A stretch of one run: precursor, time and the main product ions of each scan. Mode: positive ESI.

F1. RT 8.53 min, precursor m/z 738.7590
STRONG (> 25 %): 724.2464 / 724.5012 / 735.5065 / 738.7573
WEAK (≤ 25 %): 117.0575 / 186.9726 / 380.2397 / 409.2571 / 435.2742 / 438.2762 / 493.3210 / 496.3235 / 512.6696 / 525.3487 / 554.8674 / 583.3898 / 670.4548 / 670.9598 / 685.4375 / 699.4655 / 723.3002 / 723.7104 / 723.9971 / 724.7488 / 725.0012 / 725.2552 / 725.5057 / 735.0062 / 735.1088 / 735.2574 / 735.6794 / 735.7564 / 736.0051 / 736.0896 / 736.2957 / 736.4992

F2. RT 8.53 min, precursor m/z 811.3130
STRONG (> 25 %): 796.5488 / 796.8033 / 797.0523 / 807.8041 / 808.0579 / 808.3066 / 808.5579 / 811.3119
WEAK (≤ 25 %): 409.2542 / 415.9305 / 473.9803 / 525.3475 / 554.8702 / 699.9788 / 724.0016 / 724.2454 / 724.5039 / 753.2809 / 764.2793 / 764.5270 / 771.5275 / 771.7793 / 772.0349 / 772.2861 / 775.0308 / 787.0479 / 797.3046 / 797.5494 / 797.7997 / 798.0557 / 807.5601 / 808.8086 / 809.0505 / 809.1493 / 809.3091 / 809.5480

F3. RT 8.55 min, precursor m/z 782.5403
STRONG (> 25 %): 738.5042 / 738.7571 / 739.0103 / 782.5389
WEAK (≤ 25 %): 116.1109 / 186.9686 / 409.2574 / 467.2992 / 493.3172 / 663.4602 / 699.4714 / 723.9970 / 724.2495 / 724.4991 / 724.7487 / 724.9958 / 735.2496 / 735.5132 / 735.7692 / 739.2567 / 739.5096 / 739.7571 / 749.5176 / 749.7683 / 750.0016 / 753.2757 / 757.5175 / 760.5211 / 760.7681 / 761.0278 / 761.2654 / 764.0229 / 764.2762 / 764.5214 / 764.7741

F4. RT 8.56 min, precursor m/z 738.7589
STRONG (> 25 %): 724.2473 / 724.4995 / 735.5051 / 738.7579
WEAK (≤ 25 %): 186.9711 / 254.9656 / 268.9800 / 377.2291 / 380.2323 / 380.7348 / 415.9292 / 435.2798 / 467.3005 / 467.8030 / 496.3274 / 525.3494 / 525.8503 / 554.3826 / 554.8680 / 583.3925 / 641.4303 / 641.9341 / 723.4923 / 723.9962 / 724.7499 / 725.0004 / 725.2462 / 735.0026 / 735.0991 / 735.2507 / 735.7591 / 735.9013 / 736.0045 / 736.0984 / 736.2597 / 736.4937

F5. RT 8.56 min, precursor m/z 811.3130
STRONG (> 25 %): 796.5533 / 796.8038 / 797.0526 / 797.3016 / 807.8076 / 808.0577 / 808.3087 / 808.5557 / 808.8075 / 811.3141
WEAK (≤ 25 %): 467.3075 / 496.3301 / 525.3488 / 559.5203 / 612.9297 / 641.4370 / 723.9852 / 724.2552 / 724.4984 / 738.5158 / 757.5180 / 760.7706 / 764.7760 / 771.7845 / 772.0339 / 775.2754 / 779.9252 / 782.5457 / 793.5457 / 797.5534 / 797.7977 / 807.5544 / 809.0538 / 809.1440 / 809.3281 / 809.5497

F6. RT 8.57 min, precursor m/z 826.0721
STRONG (> 25 %): 782.2896 / 782.7899 / 811.0595 / 811.3108 / 811.5631 / 822.3170 / 822.5694 / 822.8174 / 823.0692 / 826.0726
WEAK (≤ 25 %): 551.3647 / 583.3872 / 685.4346 / 686.4417 / 699.4780 / 739.0154 / 782.0359 / 782.5378 / 783.0322 / 783.2844 / 786.2888 / 786.7949 / 793.3516 / 796.5443 / 796.8123 / 797.0493 / 807.5520 / 807.8150 / 808.0590 / 808.3035 / 808.5511 / 811.8087 / 812.0641 / 822.0669 / 823.3261 / 823.5649

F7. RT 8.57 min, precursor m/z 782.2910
STRONG (> 25 %): 738.5084 / 738.7614 / 739.0107 / 739.2570 / 782.2905
WEAK (≤ 25 %): 116.1098 / 186.9684 / 409.2628 / 438.7841 / 532.0192 / 612.4164 / 641.4261 / 723.9978 / 724.2525 / 724.5002 / 724.7504 / 724.9954 / 735.2570 / 735.5060 / 736.0082 / 739.5157 / 739.7653 / 750.0182 / 760.5184 / 760.7681 / 761.0207 / 764.0248 / 764.2766 / 764.5203 / 764.7834 / 779.0214 / 780.5201

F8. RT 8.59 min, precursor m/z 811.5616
STRONG (> 25 %): 796.5497 / 796.8027 / 797.0519 / 797.2988 / 807.8068 / 808.0566 / 808.3060 / 808.5569 / 811.5634
WEAK (≤ 25 %): 380.2408 / 415.9302 / 438.2829 / 454.9597 / 473.9796 / 493.6575 / 723.9950 / 724.2477 / 724.4951 / 738.7620 / 749.7621 / 750.0104 / 753.7704 / 771.5182 / 771.7848 / 772.0347 / 772.2844 / 775.2747 / 781.7396 / 782.5267 / 797.5531 / 797.8018 / 807.5592 / 808.8071 / 809.0534 / 809.3206 / 809.5484

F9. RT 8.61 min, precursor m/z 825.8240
STRONG (> 25 %): 822.3221 / 822.5698 / 822.8242 / 823.0676 / 825.8243
WEAK (≤ 25 %): 473.9709 / 670.4561 / 686.4399 / 724.2521 / 738.7610 / 782.0463 / 782.2941 / 782.5414 / 782.7922 / 783.0376 / 783.2988 / 786.5375 / 786.7966 / 791.5468 / 796.5523 / 796.8045 / 797.0504 / 807.5575 / 807.8078 / 808.0564 / 808.3087 / 808.5582 / 808.8028 / 811.0582 / 811.3144 / 811.5635 / 811.8123 / 812.0699 / 822.0687 / 823.3187 / 823.5645

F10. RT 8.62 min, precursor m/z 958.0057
STRONG (> 25 %): 958.0060
WEAK (≤ 25 %): 115.0407 / 117.0556 / 380.7484 / 409.2548 / 438.2816 / 447.2864 / 467.3021 / 496.3275 / 554.3620 / 554.8687 / 583.3940 / 583.8950 / 612.4078 / 670.4521 / 671.4856 / 699.9766 / 724.2460 / 728.4892 / 758.0222 / 786.5449 / 787.0526 / 796.7965 / 797.3065 / 811.0699 / 811.3051 / 854.6159 / 874.0870 / 880.6168 / 898.6434 / 912.8929 / 913.1434 / 913.3697 / 914.1047

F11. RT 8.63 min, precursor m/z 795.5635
STRONG (> 25 %): 435.2796 / 467.3084 / 473.9731 / 474.3123 / 551.7037 / 554.3707 / 723.9929 / 724.2486 / 738.5091 / 738.7562 / 739.0089 / 739.2589 / 749.7661 / 750.0176 / 750.2676 / 753.0289 / 753.2668 / 753.5190 / 753.7620 / 757.5184 / 771.7797 / 772.0348 / 775.2892 / 775.5344 / 782.0499 / 782.2923 / 782.5356 / 782.7927 / 792.7475 / 792.9494 / 793.1464 / 793.3563 / 793.5476 / 793.7899 / 793.9469 / 794.0378

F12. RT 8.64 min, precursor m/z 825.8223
STRONG (> 25 %): 782.5419 / 811.3122 / 811.5637 / 822.0718 / 822.3231 / 822.5684 / 822.8142 / 823.0698 / 825.8237
WEAK (≤ 25 %): 554.3660 / 685.4453 / 686.4442 / 699.4728 / 723.9986 / 724.2466 / 724.4981 / 782.0403 / 782.2919 / 782.7904 / 783.0383 / 783.2892 / 786.0435 / 786.2894 / 786.5426 / 786.7902 / 797.0530 / 807.5578 / 807.8140 / 808.0545 / 808.3057 / 808.5549 / 811.0649 / 811.8193 / 812.0690 / 823.3231 / 823.5778

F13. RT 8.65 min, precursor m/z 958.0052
STRONG (> 25 %): 958.0038
WEAK (≤ 25 %): 99.0427 / 157.0926 / 186.9723 / 244.1473 / 351.2142 / 380.7354 / 408.2584 / 409.2643 / 438.2836 / 438.7760 / 496.3297 / 496.8293 / 525.3499 / 554.3646 / 612.9277 / 641.4473 / 669.4496 / 670.9587 / 679.4683 / 699.9681 / 757.5184 / 787.0361 / 797.0577 / 797.8035 / 811.8248 / 812.0613 / 833.3069 / 853.6092 / 898.3799 / 898.6224 / 913.3846 / 913.6440 / 914.3645 / 920.9013 / 938.3248

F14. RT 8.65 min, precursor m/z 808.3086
STRONG (> 25 %): 796.5507 / 796.7995 / 808.3105
WEAK (≤ 25 %): 104.9558 / 268.9840 / 380.2387 / 512.6649 / 554.3708 / 583.3892 / 583.8942 / 612.4139 / 723.9938 / 724.2433 / 724.4967 / 728.4943 / 728.9966 / 738.5060 / 738.7606 / 760.7704 / 761.0096 / 764.0246 / 764.5309 / 764.7816 / 771.5281 / 771.7785 / 786.2979 / 786.7958 / 793.1573 / 793.3427 / 797.0461 / 797.3099 / 804.5558 / 806.1579 / 806.7452

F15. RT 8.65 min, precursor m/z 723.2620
STRONG (> 25 %): 685.4382 / 686.4421
WEAK (≤ 25 %): 559.5176 / 687.4449

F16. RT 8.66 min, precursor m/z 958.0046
STRONG (> 25 %): 958.0027
WEAK (≤ 25 %): 64.9343 / 99.0454 / 157.0932 / 438.2800 / 438.7918 / 467.3005 / 496.3254 / 496.8248 / 525.3531 / 554.3652 / 554.8675 / 612.4135 / 612.9138 / 686.4456 / 728.4932 / 758.0074 / 796.8124 / 797.7919 / 825.8086 / 833.3440 / 840.5818 / 844.5795 / 895.6112 / 898.3708 / 898.8732 / 912.8768 / 913.1293 / 913.3972 / 915.1138

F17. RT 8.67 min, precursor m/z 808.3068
STRONG (> 25 %): 796.5500 / 796.8025 / 797.0526 / 808.3047
WEAK (≤ 25 %): 409.2613 / 415.9317 / 438.2842 / 554.3720 / 570.7103 / 583.3892 / 641.4365 / 641.9349 / 670.4554 / 724.2536 / 724.7473 / 729.0052 / 738.5056 / 738.7630 / 739.5168 / 757.5294 / 758.0187 / 761.2734 / 761.5212 / 764.2737 / 764.7773 / 771.5311 / 771.7780 / 772.2781 / 786.2880 / 786.7932 / 787.0427 / 795.5236 / 797.2953 / 797.5382 / 804.5536 / 804.7652

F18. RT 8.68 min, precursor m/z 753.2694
STRONG (> 25 %): 685.4363 / 686.4376 / 738.5065 / 738.7576 / 739.0076 / 749.7645 / 750.0161 / 750.2676 / 750.5169 / 753.2659
WEAK (≤ 25 %): 88.0733 / 186.9720 / 409.2588 / 553.8640 / 554.3633 / 583.3768 / 687.4511 / 688.4369 / 709.7298 / 724.0104 / 724.2466 / 724.7492 / 735.2523 / 735.5070 / 735.7613 / 737.4974 / 737.9933 / 738.2614 / 739.2593 / 739.5104 / 744.1074 / 744.5076 / 749.5198 / 750.7513 / 750.8867 / 751.0991

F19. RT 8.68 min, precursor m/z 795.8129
STRONG (> 25 %): 415.9323 / 435.9447 / 438.2834 / 467.3038 / 493.3229 / 496.3244 / 512.6722 / 525.3494 / 612.4211 / 641.4355 / 641.9302 / 670.4544 / 724.2396 / 738.4995 / 738.7639 / 749.7705 / 750.0156 / 753.0226 / 753.2694 / 771.7828 / 772.5299 / 775.0269 / 775.7847 / 782.0363 / 782.2902 / 782.5375 / 782.7941 / 792.7385 / 792.9409 / 793.1428 / 793.3466 / 793.5466 / 793.7380 / 793.7900 / 794.0394 / 794.2955

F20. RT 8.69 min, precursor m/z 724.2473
STRONG (> 25 %): 685.4363 / 686.4401 / 724.2471
WEAK (≤ 25 %): 687.4435

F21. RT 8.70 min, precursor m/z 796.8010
STRONG (> 25 %): 796.8007
WEAK (≤ 25 %): 409.2589 / 415.9281 / 438.2822 / 467.3055 / 467.8052 / 473.9720 / 496.3248 / 525.3450 / 554.3703 / 583.3846 / 612.4138 / 612.9162 / 641.4368 / 641.9330 / 670.4466 / 699.9808 / 723.9932 / 738.5078 / 749.7664 / 750.0159 / 753.0156 / 753.2728 / 753.5199 / 753.7735 / 758.0180 / 782.0355 / 782.2870 / 782.5417 / 782.7843 / 793.1454 / 793.3422 / 793.5436 / 793.7900 / 794.0428 / 794.5411

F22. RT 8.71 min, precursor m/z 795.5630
STRONG (> 25 %): 380.2360 / 409.2604 / 438.2791 / 467.2997 / 473.9760 / 493.3273 / 513.0034 / 554.3763 / 641.4293 / 641.9321 / 670.4532 / 724.2500 / 738.5032 / 738.7587 / 749.7646 / 750.0107 / 750.2645 / 753.0208 / 753.2677 / 753.5190 / 753.7675 / 757.5222 / 771.5264 / 771.7812 / 775.2831 / 775.7845 / 782.2870 / 782.5309 / 782.8003 / 783.0240 / 792.7642 / 792.9405 / 793.1555 / 793.3477 / 793.5443 / 794.0521

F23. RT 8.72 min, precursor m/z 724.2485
STRONG (> 25 %): 685.4375 / 686.4413 / 724.2463
WEAK (≤ 25 %): 687.4438

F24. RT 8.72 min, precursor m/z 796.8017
STRONG (> 25 %): 796.8020
WEAK (≤ 25 %): 380.2325 / 409.2605 / 415.9349 / 435.2762 / 438.2813 / 473.9760 / 474.3087 / 496.3221 / 525.3483 / 532.0261 / 554.3735 / 641.9332 / 724.5020 / 728.4958 / 738.5118 / 738.7590 / 739.0171 / 749.5151 / 749.7638 / 753.0157 / 753.2668 / 753.5239 / 760.7802 / 782.0391 / 782.2847 / 782.5496 / 782.7891 / 783.0453 / 792.9558 / 793.1475 / 793.3444 / 793.5482 / 793.7494 / 794.0461 / 794.1441

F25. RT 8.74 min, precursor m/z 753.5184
STRONG (> 25 %): 685.4366 / 686.4427 / 738.5010 / 738.7603 / 739.0134 / 749.7619 / 750.0163 / 750.2646 / 753.5198
WEAK (≤ 25 %): 88.0735 / 104.9557 / 254.9665 / 268.9795 / 351.2136 / 415.9313 / 435.2805 / 519.2521 / 554.3772 / 583.8984 / 612.9161 / 687.4439 / 699.9813 / 700.4849 / 724.2377 / 724.4922 / 735.0078 / 735.2477 / 735.5087 / 738.2646 / 739.2541 / 739.5076 / 739.7676 / 750.1099 / 750.5142 / 750.7653 / 751.1070

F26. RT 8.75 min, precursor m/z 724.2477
STRONG (> 25 %): 685.4374 / 686.4412 / 724.2486
WEAK (≤ 25 %): 687.4438

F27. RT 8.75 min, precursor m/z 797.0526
STRONG (> 25 %): 797.0511
WEAK (≤ 25 %): 175.1063 / 186.0989 / 435.2735 / 438.2777 / 467.3032 / 473.9762 / 474.3051 / 493.3225 / 525.3441 / 554.3722 / 583.3899 / 612.4144 / 612.9167 / 641.4380 / 670.4596 / 699.4741 / 724.4964 / 728.5040 / 738.5029 / 738.7534 / 750.0141 / 753.2649 / 753.5226 / 760.7717 / 782.0428 / 782.2886 / 782.5339 / 782.7872 / 783.0375 / 783.3138 / 793.3555 / 793.5349 / 794.1353 / 794.3000 / 794.5396

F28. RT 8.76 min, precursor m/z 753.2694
STRONG (> 25 %): 685.4390 / 686.4429 / 738.5077 / 738.7574 / 739.0087 / 749.7629 / 750.0153 / 750.2689 / 750.5184 / 753.2673
WEAK (≤ 25 %): 88.0735 / 186.9699 / 268.9787 / 396.9214 / 409.2655 / 438.2798 / 496.8298 / 519.2509 / 554.3641 / 641.9363 / 687.4501 / 723.4969 / 723.9951 / 724.2494 / 724.4963 / 724.7088 / 728.5032 / 735.0071 / 735.2605 / 735.5027 / 739.2545 / 739.5037 / 749.5118 / 750.7667 / 750.9085 / 751.2992

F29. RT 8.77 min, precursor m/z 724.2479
STRONG (> 25 %): 685.4376 / 686.4420 / 724.2481
WEAK (≤ 25 %): 687.4440

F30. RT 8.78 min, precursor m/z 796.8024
STRONG (> 25 %): 796.8008
WEAK (≤ 25 %): 409.2616 / 435.2837 / 454.9620 / 473.9762 / 474.3075 / 496.3292 / 525.3458 / 554.3784 / 583.3877 / 612.4070 / 612.9108 / 641.4365 / 670.4653 / 670.9581 / 699.4792 / 724.4992 / 738.5091 / 738.7527 / 739.2587 / 749.7675 / 750.0215 / 753.0166 / 753.2695 / 753.5218 / 753.7670 / 757.5233 / 782.0381 / 782.2891 / 782.5401 / 782.7883 / 793.1469 / 793.3486 / 793.5482 / 793.7913 / 794.3282

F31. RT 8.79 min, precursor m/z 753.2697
STRONG (> 25 %): 685.4384 / 686.4404 / 738.5052 / 738.7551 / 739.0068 / 749.7618 / 750.0144 / 750.2637 / 753.2700
WEAK (≤ 25 %): 88.0726 / 196.9712 / 380.2339 / 467.3007 / 496.3210 / 512.6672 / 519.2552 / 583.8975 / 670.4609 / 687.4417 / 723.9934 / 724.2419 / 724.4955 / 728.4914 / 734.9981 / 735.2424 / 735.4977 / 735.7596 / 739.2565 / 739.5143 / 739.7656 / 749.5108 / 750.5083 / 750.7582 / 750.8940 / 751.0195 / 751.4933

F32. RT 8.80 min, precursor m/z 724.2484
STRONG (> 25 %): 685.4370 / 686.4409 / 724.2474
WEAK (≤ 25 %): 687.4437

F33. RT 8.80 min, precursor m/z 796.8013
STRONG (> 25 %): 796.8005
WEAK (≤ 25 %): 117.0571 / 380.2352 / 438.2853 / 454.9639 / 455.2978 / 467.3030 / 473.9727 / 493.3232 / 525.3461 / 554.3678 / 583.3860 / 612.4111 / 641.4406 / 641.9385 / 670.9569 / 699.9896 / 724.2442 / 738.5063 / 738.7540 / 739.0065 / 750.2646 / 753.0146 / 753.2689 / 753.5206 / 753.7708 / 782.2900 / 782.5332 / 782.7891 / 786.5347 / 793.1519 / 793.3487 / 793.5433 / 793.7895 / 794.0504 / 794.5396

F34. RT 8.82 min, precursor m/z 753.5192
STRONG (> 25 %): 685.4399 / 738.5072 / 738.7598 / 739.0078 / 749.7685 / 750.0156 / 750.2670 / 753.5180
WEAK (≤ 25 %): 88.0721 / 186.9709 / 254.9638 / 268.9812 / 467.3077 / 473.9820 / 554.3687 / 583.3945 / 641.4346 / 686.4417 / 687.4476 / 723.9903 / 724.2471 / 724.5154 / 724.7408 / 735.2506 / 735.4994 / 735.7513 / 738.2650 / 738.7065 / 739.2607 / 739.5092 / 749.5122 / 749.9122 / 750.5207 / 750.7620 / 750.9048 / 751.5252

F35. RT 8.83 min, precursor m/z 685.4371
STRONG (> 25 %): 685.4373

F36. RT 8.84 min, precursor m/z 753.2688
STRONG (> 25 %): 685.4355 / 686.4399 / 738.7558 / 739.0065 / 749.5115 / 749.7654 / 750.0160 / 750.2664 / 750.5198 / 753.2693
WEAK (≤ 25 %): 88.0723 / 416.2609 / 435.2702 / 438.7827 / 496.3313 / 554.3683 / 583.3988 / 612.4124 / 641.4386 / 687.4443 / 699.4752 / 724.0055 / 724.2411 / 724.4923 / 735.2587 / 735.3079 / 735.5093 / 735.7522 / 736.2792 / 737.5051 / 738.2465 / 738.5038 / 739.2595 / 739.7597 / 750.7875 / 751.1071

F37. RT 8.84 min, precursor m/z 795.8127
STRONG (> 25 %): 117.0562 / 409.2581 / 415.9318 / 435.2792 / 473.9751 / 493.3217 / 493.6578 / 496.8358 / 513.0081 / 612.4107 / 641.4344 / 641.9277 / 670.4504 / 724.4949 / 738.5047 / 739.0044 / 739.2589 / 749.5107 / 749.7593 / 750.0176 / 750.2650 / 753.0199 / 753.2663 / 753.5170 / 753.7658 / 775.2800 / 775.5320 / 782.2908 / 782.5334 / 782.7903 / 792.9515 / 793.1442 / 793.3430 / 793.5461 / 794.0349 / 794.2933

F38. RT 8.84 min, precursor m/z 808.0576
STRONG (> 25 %): 796.8010 / 797.0472 / 808.0576
WEAK (≤ 25 %): 435.2811 / 467.3051 / 474.3079 / 493.3223 / 512.6711 / 554.3698 / 612.4038 / 670.4564 / 670.9575 / 699.4788 / 699.9747 / 724.0043 / 724.2479 / 724.4970 / 724.7471 / 738.5081 / 738.7581 / 753.5162 / 760.7609 / 761.0181 / 761.2712 / 764.0208 / 764.2735 / 771.7819 / 772.0361 / 786.2926 / 786.5370 / 796.5479 / 797.2964 / 804.5497 / 804.7592 / 804.9501 / 805.3615

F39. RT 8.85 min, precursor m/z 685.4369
STRONG (> 25 %): 685.4365
WEAK (≤ 25 %): 519.2579

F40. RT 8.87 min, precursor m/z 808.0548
STRONG (> 25 %): 796.7977 / 797.0545 / 808.0558
WEAK (≤ 25 %): 117.0572 / 380.2349 / 438.2780 / 467.3031 / 474.3140 / 493.9897 / 525.3469 / 551.3672 / 554.3676 / 583.8885 / 612.4090 / 641.4371 / 699.9720 / 724.2479 / 724.4948 / 724.7531 / 728.5016 / 738.5114 / 738.7607 / 739.2605 / 760.7642 / 761.0159 / 761.2682 / 764.2762 / 764.7682 / 786.0544 / 786.5409 / 791.7425 / 796.5502 / 804.5464 / 804.9543 / 805.3525 / 805.7448

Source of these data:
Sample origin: Paenibacillus
Mass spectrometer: impact HD
Run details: medium: Nutrient Broth; material: bacterial culture extract; treatment: coffee extract; time: 96 h
Dataset: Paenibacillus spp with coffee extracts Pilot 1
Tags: Paenibacillus, Coffee
